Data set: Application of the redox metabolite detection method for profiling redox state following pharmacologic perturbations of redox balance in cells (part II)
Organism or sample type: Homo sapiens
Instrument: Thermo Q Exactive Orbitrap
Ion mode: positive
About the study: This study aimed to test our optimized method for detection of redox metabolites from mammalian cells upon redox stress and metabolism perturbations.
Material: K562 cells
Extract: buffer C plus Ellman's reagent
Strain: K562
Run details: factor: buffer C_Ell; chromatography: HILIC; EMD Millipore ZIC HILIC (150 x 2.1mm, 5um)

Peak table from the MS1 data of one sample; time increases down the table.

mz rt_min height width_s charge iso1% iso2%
166.107 11.74 6.1e4 89 - - -
198.127 11.74 5.7e4 87 - - -
227.175 11.74 4.7e4 28 - - -
277.102 11.78 4.8e5 15 1 13 -
129.138 11.78 1.6e5 33 - - -
259.092 11.78 1.2e5 15 - - -
309.165 11.78 8.5e4 26 - - -
476.078 11.78 6.7e4 11 - - -
250.187 11.78 5.4e4 37 - - -
300.983 11.78 5.1e4 26 - - -
590.088 11.82 2.6e5 13 - - -
175.119 11.82 1.2e5 41 - - -
466.012 11.82 7.8e4 28 - - -
612.071 11.82 7.1e4 11 - - -
193.143 11.82 5.4e4 48 - - -
164.067 11.82 5.0e4 26 - - -
147.113 11.85 2.5e5 13 - - -
285.068 11.85 1.5e5 13 - - -
130.086 11.85 1.3e5 15 - - -
298.186 11.85 1.2e5 13 - - -
164.128 11.85 9.2e4 24 - - -
129.102 11.85 6.9e4 11 - - -
300.891 11.85 5.2e4 24 - - -
299.013 11.89 2.0e5 22 - - -
271.053 11.89 1.1e5 11 - - -
618.322 11.89 7.4e4 9 - - -
238.180 11.89 6.1e4 76 - - -
409.182 11.89 5.2e4 44 - - -
225.196 11.89 4.7e4 109 - - -
245.076 11.92 7.0e5 15 1 9 -
152.047 11.92 6.2e5 265 - - -
284.196 11.92 5.8e5 102 1 15 -
340.267 11.92 2.2e5 100 - - -
626.902 11.92 1.7e5 9 - - -
208.169 11.92 1.1e5 226 - - -
428.274 11.92 1.0e5 111 - - -
212.105 11.92 9.9e4 9 - - -
702.897 11.92 9.3e4 11 - - -
253.102 11.92 7.9e4 35 - - -
358.233 11.92 7.7e4 98 - - -
